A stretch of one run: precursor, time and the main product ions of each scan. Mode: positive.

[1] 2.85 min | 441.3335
[321.2074,100]
[381.2414,48]
[405.3118,25]

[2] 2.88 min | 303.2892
[57.0724,11]
[71.0855,3]
[89.0611,25]
[99.1204,14]
[303.2857,100]

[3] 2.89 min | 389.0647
[116.9687,34]
[134.9789,5]
[152.9893,2]
[195.0363,100]
[371.0559,15]
[389.0660,4]

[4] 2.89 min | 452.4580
[59.0631,3]
[100.1207,6]
[195.0364,16]
[258.2740,36]
[308.2913,34]
[346.3041,11]
[452.4629,100]

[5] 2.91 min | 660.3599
[116.9683,11]
[134.9800,4]
[184.0707,9]
[195.0365,100]
[294.3160,3]
[466.3284,47]
[488.4550,2]
[642.1624,3]
[660.3553,57]

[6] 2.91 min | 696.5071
[59.0649,26]
[184.0730,29]
[293.2087,59]
[335.2630,34]
[502.3525,35]
[561.3800,52]
[627.4631,100]
[645.4623,24]
[678.3978,24]
[679.4977,24]

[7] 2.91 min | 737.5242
[59.0629,55]
[59.0667,12]
[59.0764,23]
[184.0720,21]
[575.3395,55]
[678.3978,59]
[719.2494,61]
[719.4745,81]
[737.5250,100]

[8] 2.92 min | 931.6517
[184.0737,5]
[294.3121,3]
[294.3312,8]
[312.3294,8]
[466.3293,98]
[537.3384,3]
[829.2938,5]
[895.5755,5]
[913.5917,4]
[931.6605,100]

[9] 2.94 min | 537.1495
[207.0347,18]
[223.0654,37]
[267.0007,30]
[281.0512,39]
[297.0818,3]
[339.0448,4]
[341.0139,8]
[355.0674,100]
[371.1033,99]
[429.0869,6]

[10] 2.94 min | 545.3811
[165.0396,2]
[183.0380,4]
[435.1681,11]
[443.2237,7]
[443.2554,2]
[485.3581,100]
[504.2679,3]
[527.4195,3]
[545.3815,39]

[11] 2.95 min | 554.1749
[207.0313,15]
[223.0633,35]
[266.9989,27]
[281.0512,29]
[297.0820,7]
[355.0700,86]
[371.1016,100]
[519.1392,6]
[537.1482,8]
[554.1768,16]

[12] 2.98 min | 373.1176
[73.0485,14]
[250.9879,4]
[252.9644,11]
[266.9980,13]
[267.9976,7]
[268.9963,57]
[283.0498,14]
[287.0056,4]
[356.0712,4]
[357.0682,100]

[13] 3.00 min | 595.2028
[59.0635,52]
[401.1923,48]
[447.2132,2]
[509.1457,1]
[535.2063,4]
[535.2571,5]
[560.1456,2]
[595.2031,100]

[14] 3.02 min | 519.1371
[147.0653,25]
[221.0796,13]
[265.0239,11]
[281.0518,100]
[299.0594,14]
[326.9660,41]
[341.0101,19]
[415.0326,41]
[503.1076,67]
[519.1417,86]

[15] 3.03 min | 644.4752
[195.0362,16]
[227.1300,23]
[313.2849,18]
[371.2082,34]
[443.2256,42]
[504.2817,100]
[609.4477,60]
[626.4407,25]
[627.4014,25]
[635.9100,26]

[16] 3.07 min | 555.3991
[223.0626,25]
[224.0651,30]
[281.0523,23]
[282.0497,24]
[355.0697,44]
[356.0696,68]
[371.1009,48]
[372.1021,100]
[538.1561,30]
[555.4011,56]

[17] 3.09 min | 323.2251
[55.0576,1]
[67.0587,3]
[116.9679,6]
[129.1022,4]
[239.1664,4]
[240.9882,6]
[305.2904,2]
[323.2251,100]

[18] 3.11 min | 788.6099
[133.0863,2]
[177.1114,2]
[184.0719,6]
[443.2664,5]
[444.2747,5]
[728.5442,6]
[770.5141,6]
[771.5809,11]
[786.1201,2]
[788.6100,100]

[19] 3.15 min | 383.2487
[309.2071,2]
[322.2050,3]
[323.2259,100]
[324.2278,5]
[341.2375,12]
[341.2562,2]

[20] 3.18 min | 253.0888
[59.0640,46]
[88.9373,3]
[114.9520,4]
[116.9683,82]
[134.9785,7]
[152.9875,3]
[195.0354,100]
[253.0883,8]

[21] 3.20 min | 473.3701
[162.0913,2]
[189.1004,4]
[195.0346,5]
[279.1890,2]
[310.2087,3]
[430.3304,11]
[455.3670,5]
[455.3940,8]
[456.3323,5]
[473.3704,100]

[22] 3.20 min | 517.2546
[146.8734,2]
[148.8890,4]
[232.9816,40]
[250.9937,4]
[323.2213,3]
[323.3052,1]
[415.1479,2]
[483.3482,1]
[515.6027,3]
[517.2514,100]

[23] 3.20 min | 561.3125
[217.0172,100]
[305.2282,2]
[367.2837,11]
[399.1693,5]
[501.2467,4]
[501.2758,44]
[501.3525,7]
[502.3008,5]
[543.3373,2]
[561.3084,23]

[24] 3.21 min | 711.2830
[232.9818,7]
[324.9087,10]
[427.0104,100]
[427.0569,3]
[445.0243,13]
[711.2813,99]

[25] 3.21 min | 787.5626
[309.2087,12]
[383.2448,6]
[401.2567,3]
[443.2659,53]
[635.4931,3]
[653.4974,4]
[699.4016,2]
[727.5383,23]
[769.5100,2]
[787.5566,100]

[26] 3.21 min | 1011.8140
[309.2093,4]
[383.2448,2]
[635.4924,2]
[653.4971,3]
[667.5182,82]
[727.5381,10]
[1011.8091,100]

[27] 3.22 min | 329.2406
[57.0788,15]
[62.0646,89]
[63.0652,7]
[71.0946,5]
[84.0890,6]
[96.0902,9]
[146.8780,19]
[253.0025,20]
[311.3060,72]
[312.3056,100]

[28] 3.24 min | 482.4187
[85.0303,5]
[323.2261,8]
[341.3130,1]
[381.1949,3]
[381.2776,3]
[441.3344,2]
[464.2931,3]
[464.3919,5]
[465.3469,2]
[482.4202,100]

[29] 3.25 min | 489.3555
[294.9955,3]
[309.2491,3]
[327.2226,3]
[341.0162,6]
[429.0128,2]
[429.0902,2]
[471.3393,11]
[471.3847,4]
[471.4085,3]
[489.3561,100]

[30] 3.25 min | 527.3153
[123.1157,3]
[193.1212,4]
[195.0338,6]
[301.2145,14]
[333.3446,5]
[337.2643,16]
[338.2832,16]
[481.3069,54]
[492.3772,30]
[527.3181,100]

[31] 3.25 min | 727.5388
[309.2130,11]
[323.2264,12]
[441.9852,16]
[443.2747,19]
[533.3639,14]
[544.4034,10]
[607.5010,21]
[667.5220,100]
[668.3899,18]
[683.4753,8]

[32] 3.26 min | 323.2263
[56.9774,1]
[129.1035,2]
[225.1143,2]
[305.2869,3]
[323.2258,100]

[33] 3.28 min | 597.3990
[203.1394,3]
[219.1733,89]
[402.1935,5]
[403.2106,4]
[403.3321,4]
[537.2272,10]
[537.3364,7]
[579.4221,7]
[580.3781,13]
[597.3987,100]

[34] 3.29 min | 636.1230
[197.0788,13]
[384.9523,24]
[441.9886,55]
[446.9690,36]
[463.0005,54]
[525.0146,100]
[541.0460,70]
[601.0844,63]
[618.0041,50]
[636.1215,41]

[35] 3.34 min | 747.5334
[277.2107,2]
[437.2503,4]
[437.2707,2]
[553.4129,5]
[687.5182,15]
[712.4799,2]
[729.4989,3]
[739.0389,11]
[745.1848,4]
[747.5315,100]

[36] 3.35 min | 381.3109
[123.1193,13]
[195.1201,8]
[209.1314,13]
[215.1413,9]
[227.1436,11]
[237.1634,12]
[336.3369,9]
[363.3054,35]
[363.3546,14]
[381.3122,100]

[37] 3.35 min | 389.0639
[116.9679,31]
[134.9786,5]
[152.9882,2]
[195.0355,100]
[371.0543,16]
[389.0651,5]

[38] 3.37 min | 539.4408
[58.8935,1]
[59.0640,61]
[423.3046,1]
[479.3271,11]
[504.3601,4]
[521.4053,2]
[539.4413,100]

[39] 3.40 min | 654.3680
[353.1919,6]
[581.2776,12]
[637.3374,100]
[654.3600,14]

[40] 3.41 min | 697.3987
[217.0167,52]
[503.3690,100]
[637.3154,5]
[637.3488,2]
[697.3986,68]

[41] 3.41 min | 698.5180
[217.0173,48]
[218.0219,9]
[489.3645,7]
[503.3706,19]
[504.3732,81]
[529.3884,19]
[613.4813,14]
[629.4716,13]
[638.3391,7]
[698.5168,100]

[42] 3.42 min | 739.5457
[59.0660,6]
[259.0721,9]
[429.0105,3]
[454.7340,1]
[503.3657,3]
[545.3129,2]
[545.3705,4]
[572.4376,3]
[721.4215,2]
[739.5474,100]

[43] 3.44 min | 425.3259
[95.0927,25]
[189.1638,26]
[195.1580,35]
[199.1125,40]
[201.1642,27]
[217.0178,28]
[275.1654,63]
[323.2282,34]
[407.3488,64]
[407.3679,100]

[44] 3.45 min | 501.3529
[307.2332,3]
[307.3116,8]
[381.2635,16]
[381.2868,17]
[441.2788,25]
[483.3146,3]
[483.3906,13]
[501.3498,100]

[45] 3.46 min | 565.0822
[116.9687,4]
[195.0362,27]
[268.9482,4]
[310.9977,5]
[329.0073,15]
[353.0389,2]
[371.0543,100]
[565.0817,5]

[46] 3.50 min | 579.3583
[327.0427,4]
[363.2567,47]
[381.2662,13]
[445.3656,7]
[483.3151,15]
[501.3233,19]
[519.3317,4]
[543.3308,12]
[561.3499,14]
[579.3574,100]

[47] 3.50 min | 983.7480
[503.3703,100]
[983.7514,33]

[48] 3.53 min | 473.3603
[116.9682,4]
[195.0359,23]
[237.0825,10]
[279.0939,15]
[295.1952,4]
[413.2824,4]
[413.3581,3]
[455.3427,5]
[455.3911,2]
[473.3579,100]

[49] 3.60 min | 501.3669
[59.0623,8]
[59.0739,5]
[192.9799,5]
[195.0363,12]
[323.2159,6]
[323.2540,6]
[441.2732,31]
[441.3449,7]
[466.3224,10]
[501.3705,100]

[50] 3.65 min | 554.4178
[59.0635,18]
[207.0309,3]
[223.0654,7]
[281.0505,4]
[355.0719,14]
[360.3120,4]
[371.1011,14]
[509.3497,2]
[519.1364,4]
[554.4149,100]

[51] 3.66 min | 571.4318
[89.0603,8]
[133.0862,6]
[195.0349,10]
[314.2779,7]
[323.2397,10]
[358.9918,8]
[377.0564,18]
[530.2819,9]
[562.9155,87]
[571.4240,100]

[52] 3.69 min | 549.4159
[133.0871,7]
[195.0419,36]
[279.2378,11]
[293.2088,17]
[353.2222,16]
[447.4002,18]
[489.2325,10]
[540.9100,48]
[540.9413,8]
[549.4108,100]

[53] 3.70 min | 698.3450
[227.1401,9]
[399.2339,15]
[509.3953,9]
[525.0147,30]
[587.0323,46]
[597.2211,15]
[638.1517,8]
[653.2839,15]
[663.4861,21]
[698.3435,100]

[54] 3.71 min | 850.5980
[277.2165,4]
[505.3510,12]
[667.4576,8]
[675.4471,4]
[781.5740,5]
[791.4506,7]
[799.5761,7]
[815.5759,5]
[832.5677,4]
[850.5856,100]

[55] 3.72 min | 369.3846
[83.0906,4]
[95.0876,4]
[131.0816,3]
[156.9976,2]
[195.0535,3]
[306.3116,5]
[324.3234,71]
[351.3065,2]
[352.3264,22]
[369.3855,100]

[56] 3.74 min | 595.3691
[116.9745,5]
[184.0762,4]
[195.0364,100]
[195.0529,15]
[289.0682,9]
[399.9424,6]
[401.1922,85]
[488.0552,5]
[535.2796,5]
[595.3684,54]

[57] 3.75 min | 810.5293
[184.0736,7]
[557.1654,1]
[605.4816,1]
[616.1755,55]
[627.4576,6]
[750.4786,3]
[751.4398,3]
[751.4599,5]
[792.4836,2]
[810.5265,100]

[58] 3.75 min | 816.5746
[184.0728,11]
[185.0762,1]
[631.5037,1]
[676.4468,1]
[716.4760,1]
[756.5035,1]
[780.5291,1]
[798.3682,1]
[798.5619,13]
[816.5724,100]

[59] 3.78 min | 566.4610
[195.0370,10]
[311.2941,100]
[337.2677,6]
[371.0548,15]
[372.0582,32]
[433.3668,7]
[531.4019,9]
[548.3770,15]
[549.4369,22]
[566.4604,51]

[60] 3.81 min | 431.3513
[116.9682,22]
[134.9779,4]
[177.0264,3]
[195.0358,61]
[237.0822,100]
[389.3379,5]
[413.3324,3]
[431.3524,28]

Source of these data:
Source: Rattus norvegicus
Method: QTOF positive mode
Material: mammary gland fat pad
Dataset: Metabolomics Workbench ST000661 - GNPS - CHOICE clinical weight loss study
